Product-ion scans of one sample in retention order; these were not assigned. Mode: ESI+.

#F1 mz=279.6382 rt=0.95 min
{"peaks": {"110.0722": 174, "119.0486": 291, "121.0655": 103, "129.1011": 141, "130.0987": 106, "136.0750": 999, "137.0792": 137, "156.0792": 120, "197.1048": 311, "214.1313": 393}}

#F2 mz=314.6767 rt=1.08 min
{"peaks": {"84.0808": 338, "86.0982": 999, "95.0593": 375, "127.0877": 407, "136.0777": 270, "143.1167": 280, "177.0999": 296, "215.1396": 439, "270.1141": 275, "280.1704": 285}}

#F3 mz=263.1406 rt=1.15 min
{"peaks": {"84.0792": 365, "86.0939": 268, "91.0535": 202, "120.0846": 233, "136.0731": 490, "137.0637": 140, "157.1354": 175, "203.0790": 155, "245.0919": 999, "257.1208": 152}}

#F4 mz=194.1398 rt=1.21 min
{"peaks": {"86.0956": 999, "87.1026": 360, "89.0580": 666, "116.0708": 373, "120.0814": 426, "130.0412": 480, "170.1204": 386, "170.9480": 599, "175.1183": 373, "192.0880": 493}}

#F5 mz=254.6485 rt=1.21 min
{"peaks": {"86.0949": 895, "110.0704": 999, "115.0847": 306, "116.0748": 431, "136.0843": 218, "144.1061": 191, "157.1377": 328, "166.0637": 268, "185.1331": 448, "227.1142": 611}}

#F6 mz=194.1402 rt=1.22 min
{"peaks": {"86.0951": 999, "91.0542": 386, "98.0616": 480, "109.1042": 426, "138.0605": 466, "141.1474": 400, "165.9785": 413, "166.1243": 373, "171.0963": 373, "175.1193": 746}}

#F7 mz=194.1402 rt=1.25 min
{"peaks": {"86.0951": 634, "98.0655": 999, "104.0149": 292, "111.0448": 353, "112.0870": 512, "123.0947": 402, "149.9883": 305, "154.0757": 548, "178.0735": 402, "185.1069": 487}}

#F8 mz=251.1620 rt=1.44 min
{"peaks": {"84.0789": 213, "86.0957": 999, "92.0580": 386, "120.0888": 235, "129.1032": 169, "203.1213": 182, "204.1210": 262, "222.1347": 240, "228.1593": 369, "232.1184": 355}}

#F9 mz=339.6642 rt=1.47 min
{"peaks": {"84.0791": 188, "86.0984": 232, "147.0738": 232, "162.0693": 160, "217.0678": 236, "227.1075": 168, "235.0817": 999, "244.1299": 364, "304.1057": 260, "322.1218": 576}}

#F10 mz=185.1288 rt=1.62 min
{"peaks": {"86.0973": 347, "112.1116": 120, "114.0934": 248, "114.9634": 215, "131.9718": 169, "140.1124": 149, "147.9362": 124, "157.1352": 190, "161.0509": 128, "185.1265": 999}}

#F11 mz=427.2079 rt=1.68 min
{"peaks": {"127.0841": 294, "150.0903": 272, "155.0838": 308, "198.1124": 289, "265.1563": 355, "329.1848": 350, "343.1690": 768, "391.1878": 999, "392.1867": 289, "409.2000": 509}}

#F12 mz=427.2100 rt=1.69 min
{"peaks": {"129.1000": 183, "150.0908": 137, "202.0872": 150, "216.1256": 269, "329.1838": 300, "343.1662": 999, "373.1744": 139, "391.1870": 568, "392.1856": 181, "409.1907": 274}}

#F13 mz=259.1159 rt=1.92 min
{"peaks": {"84.0819": 332, "104.0522": 111, "146.0680": 114, "181.1353": 99, "216.1188": 107, "219.0932": 99, "227.0867": 137, "239.1493": 130, "244.1425": 130, "259.1156": 999}}

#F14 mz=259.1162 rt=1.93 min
{"peaks": {"112.0855": 226, "129.1046": 152, "168.1323": 109, "169.0415": 165, "211.1195": 113, "229.0065": 135, "231.1567": 117, "235.1138": 217, "241.1206": 130, "259.1140": 999}}

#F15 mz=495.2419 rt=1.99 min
{"peaks": {"127.0857": 30, "155.0799": 49, "211.1456": 30, "218.9528": 28, "230.1116": 179, "259.1162": 999, "260.1178": 103, "261.1262": 31, "382.2185": 33, "492.3000": 29}}

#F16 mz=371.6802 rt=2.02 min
{"peaks": {"84.0858": 174, "86.0952": 188, "129.1002": 195, "136.0738": 999, "156.0706": 132, "171.0801": 178, "188.1089": 153, "191.9876": 136, "222.0790": 132, "239.0987": 178}}

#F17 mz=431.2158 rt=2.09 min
{"peaks": {"86.0659": 164, "86.0953": 145, "101.0696": 157, "120.0779": 172, "129.1038": 244, "136.0765": 128, "173.0918": 200, "367.1845": 999, "367.6917": 293, "416.2267": 257}}

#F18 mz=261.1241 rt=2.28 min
{"peaks": {"86.0595": 216, "116.0699": 125, "120.0806": 577, "129.1016": 46, "170.0685": 82, "187.1226": 148, "215.1175": 281, "233.1278": 86, "243.1186": 48, "261.1248": 999}}

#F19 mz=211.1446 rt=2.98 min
{"peaks": {"86.0966": 79, "98.0599": 55, "114.0907": 91, "135.0862": 57, "137.0846": 58, "138.1316": 89, "154.0737": 100, "155.1474": 76, "183.1508": 72, "211.1456": 999}}

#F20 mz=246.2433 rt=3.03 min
{"peaks": {"88.0775": 51, "99.0817": 56, "106.0824": 51, "120.0793": 61, "146.0369": 61, "154.0720": 122, "160.0230": 87, "208.0526": 37, "228.2296": 108, "246.2445": 999}}

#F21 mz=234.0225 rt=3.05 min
{"peaks": {"105.0324": 405, "115.9658": 108, "154.0792": 89, "166.0942": 45, "209.9629": 82, "215.0799": 56, "216.0149": 104, "234.0222": 999}}

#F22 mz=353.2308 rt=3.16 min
{"peaks": {"86.0992": 135, "121.0663": 95, "136.1118": 95, "159.1120": 88, "206.0887": 82, "295.1819": 82, "330.0922": 107, "334.0833": 104, "351.2063": 113, "353.2345": 999}}

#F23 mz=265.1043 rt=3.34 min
{"peaks": {"124.0602": 84, "145.0018": 65, "154.9557": 156, "222.9009": 76, "225.0342": 105, "226.0434": 127, "241.0965": 87, "250.1292": 109, "252.9467": 116, "265.1050": 999}}

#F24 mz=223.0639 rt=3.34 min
{"peaks": {"133.0339": 891, "149.0502": 891, "176.9712": 837, "182.9580": 621, "202.0836": 945, "202.1223": 702, "207.0257": 648, "209.0283": 999, "210.0031": 594, "223.0653": 702}}

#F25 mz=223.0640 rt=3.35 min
{"peaks": {"126.1258": 230, "157.0373": 480, "176.9736": 260, "181.0993": 240, "196.9836": 260, "210.0226": 240, "212.0076": 250, "214.0898": 240, "220.0916": 250, "223.0653": 999}}

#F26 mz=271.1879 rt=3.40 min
{"peaks": {"88.0775": 928, "125.0973": 268, "135.0842": 303, "193.1599": 250, "205.7680": 357, "211.1460": 330, "232.8800": 250, "256.2657": 544, "259.0212": 294, "271.1885": 999}}

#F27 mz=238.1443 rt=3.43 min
{"peaks": {"94.0538": 69, "95.0915": 106, "122.0574": 47, "161.0006": 49, "171.9882": 47, "178.1208": 591, "191.1552": 74, "206.0101": 54, "224.9189": 64, "238.1458": 999}}

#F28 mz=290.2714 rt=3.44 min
{"peaks": {"84.0797": 58, "88.0747": 113, "158.9888": 101, "197.0178": 82, "197.1330": 61, "223.1571": 79, "242.2495": 370, "244.9425": 61, "251.1632": 79, "290.2705": 999}}

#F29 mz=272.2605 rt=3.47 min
{"peaks": {"127.1152": 142, "195.1266": 98, "209.1068": 91, "212.0777": 95, "251.0916": 91, "254.2157": 124, "254.2497": 999, "255.2465": 452, "257.0823": 91, "272.2582": 601}}

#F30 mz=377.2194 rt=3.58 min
{"peaks": {"186.1237": 47, "266.9411": 67, "300.0252": 55, "313.1028": 45, "320.2080": 47, "331.1116": 91, "345.0269": 65, "359.1411": 104, "375.2009": 62, "377.2234": 999}}

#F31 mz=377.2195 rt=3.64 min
{"peaks": {"162.0556": 54, "207.0527": 61, "208.9099": 54, "265.0630": 59, "292.9792": 52, "301.0544": 70, "331.1142": 258, "339.0690": 56, "360.1712": 68, "377.2236": 999}}

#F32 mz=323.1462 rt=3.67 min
{"peaks": {"98.1034": 68, "110.0678": 70, "145.0715": 72, "176.1399": 66, "184.0242": 79, "243.0742": 79, "245.0498": 120, "265.0904": 111, "281.0630": 70, "323.1481": 999}}

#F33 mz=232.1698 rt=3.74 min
{"peaks": {"83.0836": 114, "118.9158": 63, "119.0182": 80, "119.0861": 297, "151.9806": 63, "182.0695": 68, "197.1256": 77, "205.0349": 80, "205.9996": 88, "232.1711": 999}}

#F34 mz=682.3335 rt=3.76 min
{"peaks": {"197.1319": 79, "198.0482": 210, "216.0647": 999, "217.0703": 80, "264.2760": 84, "265.0503": 77, "332.1415": 82, "436.2811": 465, "437.2886": 253, "635.1418": 84}}

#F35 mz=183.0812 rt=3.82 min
{"peaks": {"98.0957": 31, "102.0163": 35, "105.0341": 882, "110.0743": 35, "140.1075": 44, "141.9575": 36, "156.0456": 46, "159.9740": 101, "174.1047": 43, "183.0830": 999}}

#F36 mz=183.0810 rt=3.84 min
{"peaks": {"105.0323": 622, "128.9823": 84, "141.9456": 81, "155.1079": 141, "156.1396": 98, "157.1388": 120, "159.9729": 169, "165.0069": 91, "177.9812": 98, "183.0840": 999}}

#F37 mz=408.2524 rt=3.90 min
{"peaks": {"173.0193": 307, "197.1329": 252, "236.2363": 825, "254.2477": 980, "304.7052": 165, "334.2202": 197, "343.2430": 174, "353.0442": 170, "390.2455": 215, "408.2540": 999}}

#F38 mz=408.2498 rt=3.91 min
{"peaks": {"81.0702": 155, "173.0220": 208, "197.1322": 227, "198.1256": 155, "211.1487": 125, "236.2386": 741, "254.2536": 382, "334.2110": 144, "390.2338": 310, "408.2508": 999}}

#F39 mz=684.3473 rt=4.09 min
{"peaks": {"198.0532": 124, "216.0639": 999, "217.0669": 53, "266.2850": 126, "267.2887": 28, "284.2979": 31, "438.2980": 631, "439.3017": 170, "440.3015": 28}}

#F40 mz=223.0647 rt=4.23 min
{"peaks": {"144.0799": 287, "148.9573": 342, "181.0718": 329, "181.9780": 287, "183.9599": 342, "186.0420": 370, "196.9773": 329, "206.9911": 301, "207.0306": 547, "223.0645": 999}}

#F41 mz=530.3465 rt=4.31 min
{"peaks": {"173.0250": 85, "198.0545": 172, "216.0638": 999, "256.1712": 38, "266.2838": 185, "269.1194": 39, "357.0196": 49, "395.2623": 43, "438.2979": 325, "439.2864": 42}}

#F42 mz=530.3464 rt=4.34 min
{"peaks": {"198.0511": 132, "199.0508": 62, "216.0635": 999, "217.0683": 57, "315.0546": 47, "331.1290": 53, "358.0766": 49, "438.3020": 250, "439.3002": 68, "528.2280": 47}}

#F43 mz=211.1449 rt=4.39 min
{"peaks": {"86.0954": 38, "98.0613": 107, "114.0939": 61, "125.0150": 38, "138.1062": 39, "138.1263": 76, "154.0772": 69, "183.1506": 73, "194.1245": 36, "211.1460": 999}}

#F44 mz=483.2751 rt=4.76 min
{"peaks": {"98.9850": 61, "99.9867": 40, "108.9807": 41, "135.1176": 43, "155.0101": 110, "229.0510": 50, "311.2599": 999, "312.2608": 239, "313.2406": 85, "313.2753": 47}}

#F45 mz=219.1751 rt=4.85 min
{"peaks": {"121.0744": 61, "137.0887": 44, "155.0555": 48, "164.9841": 48, "167.0143": 42, "171.9872": 46, "175.0987": 55, "178.1303": 44, "186.1427": 61, "219.1760": 999}}

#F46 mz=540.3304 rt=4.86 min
{"peaks": {"98.9845": 169, "103.0405": 232, "146.0826": 200, "155.0140": 192, "226.0499": 95, "239.0349": 160, "266.2804": 272, "507.4960": 103, "522.3157": 221, "540.3319": 999}}

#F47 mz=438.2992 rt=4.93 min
{"peaks": {"155.0113": 83, "266.2850": 512, "267.2898": 86, "284.2969": 271, "285.2953": 61, "364.2606": 89, "395.2565": 29, "420.2896": 215, "421.2916": 37, "438.2993": 999}}

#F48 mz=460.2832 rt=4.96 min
{"peaks": {"259.9113": 147, "323.0658": 125, "359.6521": 115, "380.6694": 132, "399.2210": 158, "413.9433": 136, "417.2355": 999, "418.2411": 354, "419.2539": 129, "460.2840": 634}}

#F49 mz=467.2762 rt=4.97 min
{"peaks": {"95.0887": 95, "98.9834": 262, "123.1173": 77, "137.1300": 63, "155.0095": 999, "156.0142": 80, "173.0206": 496, "191.1137": 54, "229.0491": 232, "297.2817": 53}}

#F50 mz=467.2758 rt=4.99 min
{"peaks": {"81.0694": 89, "95.0845": 179, "98.9825": 401, "109.1005": 149, "121.1001": 77, "154.9868": 58, "155.0096": 999, "173.0170": 301, "229.0475": 137, "295.2688": 60}}

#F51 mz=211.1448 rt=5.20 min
{"peaks": {"86.0978": 102, "95.0838": 50, "98.0576": 127, "138.1289": 102, "154.0753": 87, "155.0662": 50, "155.9807": 55, "183.1521": 118, "184.1507": 47, "211.1455": 999}}

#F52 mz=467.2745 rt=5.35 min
{"peaks": {"98.9825": 223, "100.1188": 145, "125.1313": 150, "155.0068": 286, "229.0493": 168, "239.2424": 159, "313.2791": 999, "333.1252": 136, "420.0500": 164, "449.2617": 363}}

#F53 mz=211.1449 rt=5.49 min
{"peaks": {"83.0196": 47, "86.0884": 43, "98.0592": 50, "99.0645": 54, "114.0921": 54, "138.1291": 87, "154.0759": 111, "166.1208": 43, "170.9629": 39, "211.1466": 999}}

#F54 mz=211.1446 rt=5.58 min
{"peaks": {"86.0958": 190, "98.0566": 46, "114.0958": 107, "137.0647": 43, "153.0640": 40, "154.0717": 53, "183.1546": 39, "185.1129": 45, "205.0022": 51, "211.1456": 999}}

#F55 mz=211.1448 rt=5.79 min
{"peaks": {"86.0931": 99, "98.0584": 52, "114.0904": 111, "127.0898": 47, "130.9990": 40, "154.0757": 81, "167.1549": 90, "183.1446": 168, "185.1548": 38, "211.1457": 999}}

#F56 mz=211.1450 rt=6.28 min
{"peaks": {"86.0956": 168, "86.9631": 40, "87.0968": 40, "100.0750": 42, "140.1455": 56, "154.0729": 141, "160.9724": 71, "182.9095": 42, "183.1423": 54, "211.1455": 999}}

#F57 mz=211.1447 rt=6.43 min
{"peaks": {"83.0485": 52, "86.0964": 119, "98.0579": 52, "114.0905": 46, "140.1439": 59, "154.0724": 88, "155.1443": 46, "166.1169": 52, "183.1500": 118, "211.1461": 999}}

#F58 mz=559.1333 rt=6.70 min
{"peaks": {"193.9204": 47, "223.0617": 56, "225.0643": 42, "226.0495": 45, "285.0157": 51, "288.0286": 37, "301.0532": 35, "360.1703": 46, "374.0990": 72, "559.1309": 999}}

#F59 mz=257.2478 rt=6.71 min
{"peaks": {"89.0584": 380, "97.0578": 109, "97.1107": 121, "109.0961": 117, "121.1058": 117, "125.0907": 188, "181.1582": 209, "183.9598": 121, "187.1715": 109, "257.2457": 999}}

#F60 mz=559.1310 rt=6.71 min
{"peaks": {"221.0838": 32, "223.0637": 39, "225.0457": 43, "285.2506": 31, "300.0330": 32, "335.2055": 34, "356.0837": 32, "357.0694": 75, "373.0884": 43, "559.1300": 999}}

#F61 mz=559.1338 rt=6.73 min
{"peaks": {"123.0413": 57, "129.9863": 72, "181.1247": 57, "203.0035": 65, "223.0669": 57, "225.0525": 61, "313.1965": 76, "324.7903": 61, "348.9244": 61, "559.1306": 999}}

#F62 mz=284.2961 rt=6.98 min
{"peaks": {"83.0855": 92, "88.0767": 80, "113.0620": 103, "125.0985": 92, "130.1247": 84, "224.9763": 133, "229.8934": 111, "235.8955": 84, "271.0300": 107, "284.2978": 999}}

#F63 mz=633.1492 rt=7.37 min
{"peaks": {"167.0533": 25, "225.0476": 27, "285.0162": 34, "300.0608": 28, "357.0709": 36, "373.0991": 31, "373.1258": 31, "430.0882": 28, "432.0951": 24, "633.1503": 999}}

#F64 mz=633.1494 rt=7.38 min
{"peaks": {"171.0567": 30, "223.0721": 28, "225.0375": 27, "226.0481": 36, "356.0939": 27, "357.0680": 55, "373.0955": 61, "430.0753": 28, "526.6543": 27, "633.1534": 999}}

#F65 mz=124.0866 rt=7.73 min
{"peaks": {"83.0567": 101, "124.0866": 999}}

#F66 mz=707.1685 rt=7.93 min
{"peaks": {"223.0654": 49, "225.0442": 47, "299.0686": 49, "356.0688": 37, "357.0700": 53, "371.1016": 41, "372.1081": 38, "373.1022": 74, "447.1292": 55, "707.1691": 999}}

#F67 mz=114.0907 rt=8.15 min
{"peaks": {"74.9365": 73, "86.9395": 73, "96.0812": 73, "100.0049": 108, "108.0135": 91, "108.0229": 98, "114.0915": 999}}

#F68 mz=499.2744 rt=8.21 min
{"peaks": {"90.9757": 93, "107.9516": 90, "174.0176": 71, "284.8147": 122, "302.8348": 80, "346.7922": 68, "432.0125": 100, "497.2625": 97, "497.2955": 95, "499.2757": 999}}

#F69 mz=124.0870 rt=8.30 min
{"peaks": {"117.9692": 38, "124.0863": 999}}

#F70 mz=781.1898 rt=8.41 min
{"peaks": {"91.0591": 62, "223.0628": 69, "225.0449": 96, "226.0453": 83, "299.0653": 62, "299.0827": 59, "357.0754": 80, "371.0972": 96, "372.1041": 59, "781.1857": 999}}

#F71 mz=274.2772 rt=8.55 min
{"peaks": {"105.0676": 82, "107.9666": 70, "209.0855": 56, "256.2647": 118, "263.0873": 68, "274.2764": 999}}

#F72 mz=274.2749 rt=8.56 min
{"peaks": {"143.1087": 94, "147.0424": 71, "179.0731": 118, "238.9228": 94, "251.1469": 59, "251.8568": 43, "252.2595": 78, "256.2632": 102, "274.2782": 999}}

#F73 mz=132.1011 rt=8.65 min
{"peaks": {"86.0954": 999, "87.0992": 222, "91.9371": 100, "97.0089": 292, "114.9527": 105, "115.9794": 126, "120.0248": 161, "120.9640": 113, "121.9690": 122, "132.1026": 218}}

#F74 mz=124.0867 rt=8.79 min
{"peaks": {"123.0851": 43, "123.9632": 114, "124.0392": 105, "124.0865": 999}}

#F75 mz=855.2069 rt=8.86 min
{"peaks": {"223.0651": 126, "299.0593": 177, "355.0717": 169, "356.0740": 93, "371.0999": 233, "372.1057": 192, "373.0992": 136, "446.1177": 100, "447.1203": 143, "855.2002": 999}}

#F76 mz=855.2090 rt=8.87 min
{"peaks": {"223.0620": 129, "299.0594": 313, "355.0670": 174, "356.0739": 125, "357.0643": 109, "371.0956": 233, "372.1003": 191, "446.1265": 117, "447.1203": 94, "855.2052": 999}}

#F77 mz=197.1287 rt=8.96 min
{"peaks": {"98.0593": 122, "100.0774": 87, "109.0988": 90, "123.0755": 122, "127.0860": 63, "153.0653": 106, "169.1331": 106, "177.1046": 98, "197.1299": 999}}

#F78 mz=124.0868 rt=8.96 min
{"peaks": {"84.0447": 46, "124.0857": 999}}

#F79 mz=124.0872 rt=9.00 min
{"peaks": {"105.0346": 46, "124.0864": 999}}

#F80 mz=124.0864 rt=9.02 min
{"peaks": {"82.9367": 73, "83.0594": 255, "84.0420": 64, "115.9655": 50, "124.0867": 999}}

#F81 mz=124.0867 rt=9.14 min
{"peaks": {"83.0579": 36, "124.0872": 999}}

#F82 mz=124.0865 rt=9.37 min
{"peaks": {"84.9594": 23, "106.0618": 34, "124.0858": 999}}

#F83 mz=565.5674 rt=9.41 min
{"peaks": {"281.2966": 440, "282.2804": 947, "283.2806": 138, "299.3042": 347, "300.3123": 110, "309.3260": 262, "310.3100": 870, "311.3203": 259, "327.3382": 530, "565.5704": 999}}

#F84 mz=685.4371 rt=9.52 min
{"peaks": {"101.0649": 15, "281.2855": 20, "346.7178": 15, "349.9714": 13, "384.1370": 14, "616.5117": 12, "641.4960": 13, "671.7045": 12, "674.2064": 14, "685.4402": 999}}

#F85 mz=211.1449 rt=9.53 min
{"peaks": {"86.0988": 141, "98.0501": 115, "183.1484": 66, "194.0961": 110, "211.1456": 999}}

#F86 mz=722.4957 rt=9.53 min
{"peaks": {"327.0777": 203, "383.1417": 133, "439.2047": 244, "495.2668": 428, "496.2735": 164, "607.3946": 180, "663.4562": 576, "664.4604": 267, "685.4377": 999, "686.4434": 311}}

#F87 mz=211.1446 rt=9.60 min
{"peaks": {"84.0836": 57, "86.0231": 66, "86.0962": 97, "98.0589": 60, "123.1172": 75, "153.0675": 82, "154.0695": 75, "167.1251": 69, "175.1082": 75, "211.1481": 999}}

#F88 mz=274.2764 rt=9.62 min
{"peaks": {"102.0886": 67, "106.0806": 75, "149.0916": 52, "215.0644": 89, "256.2594": 60, "274.2755": 999}}

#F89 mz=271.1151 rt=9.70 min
{"peaks": {"86.0619": 142, "128.9628": 84, "184.8863": 109, "188.0808": 134, "191.1271": 134, "225.2190": 54, "231.1358": 63, "254.2475": 163, "255.1909": 54, "271.1186": 999}}

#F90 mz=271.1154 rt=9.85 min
{"peaks": {"90.9747": 130, "123.1180": 89, "156.0995": 122, "203.0442": 93, "225.1087": 65, "230.1580": 53, "254.8681": 57, "271.1152": 999}}

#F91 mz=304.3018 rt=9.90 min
{"peaks": {"90.9754": 84, "91.0529": 283, "98.9162": 84, "147.0924": 84, "184.8946": 150, "188.0444": 59, "208.1781": 70, "247.1168": 105, "302.3110": 185, "304.3023": 999}}

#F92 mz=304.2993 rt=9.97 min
{"peaks": {"80.9496": 87, "91.0597": 145, "160.1117": 77, "212.2400": 312, "235.0908": 77, "256.1172": 96, "261.1098": 96, "301.3769": 61, "302.2993": 119, "304.3034": 999}}

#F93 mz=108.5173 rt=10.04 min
{"peaks": {"86.0070": 353, "87.0044": 745, "88.0041": 243, "93.9582": 137, "96.0098": 999, "97.0094": 585, "98.0156": 263, "99.0051": 83, "105.0115": 110, "106.0125": 254}}

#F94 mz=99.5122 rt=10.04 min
{"peaks": {"74.9387": 28, "78.9988": 38, "87.0032": 81, "88.0035": 371, "89.0014": 71, "96.0083": 75, "97.0091": 999, "97.0574": 20, "97.1055": 20, "98.0072": 173}}

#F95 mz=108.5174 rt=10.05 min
{"peaks": {"77.9972": 97, "86.0049": 114, "87.0041": 999, "95.0109": 111, "96.0088": 941, "97.0077": 147, "98.0126": 70, "99.9440": 29, "105.0138": 240, "106.0146": 246}}

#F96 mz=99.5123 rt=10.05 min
{"peaks": {"74.9302": 39, "78.0004": 32, "78.9980": 31, "87.0041": 517, "88.0050": 260, "90.9477": 45, "96.0092": 425, "96.9023": 32, "97.0097": 999, "98.0084": 214}}

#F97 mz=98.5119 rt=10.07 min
{"peaks": {"86.0053": 29, "87.0040": 896, "88.0032": 83, "88.9524": 22, "90.9478": 76, "95.0125": 29, "96.0093": 999, "97.0094": 165}}

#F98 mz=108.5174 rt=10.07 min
{"peaks": {"77.9989": 70, "86.0061": 106, "87.0040": 999, "90.9485": 37, "95.0107": 51, "96.0087": 705, "98.0137": 29, "99.0141": 36, "99.9471": 25, "105.0138": 97}}

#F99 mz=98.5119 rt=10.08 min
{"peaks": {"77.9995": 46, "82.9969": 24, "86.0072": 60, "87.0035": 999, "88.0053": 41, "90.9466": 51, "95.0124": 47, "96.0090": 921, "97.0094": 82}}

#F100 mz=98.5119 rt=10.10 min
{"peaks": {"78.0004": 46, "86.0068": 30, "87.0040": 999, "90.9471": 57, "95.0120": 47, "96.0091": 911, "97.0087": 61}}

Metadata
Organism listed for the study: Homo sapiens
Mass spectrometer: maXis
Sample: medium: reinforced clostridial medium; method: C18 reverse phase, positive ESI, maXis Impact HD; material: culture supernatant; setting: anaerobic; extract: SPE, 100% methanol elution
Project: HMP cultures full set
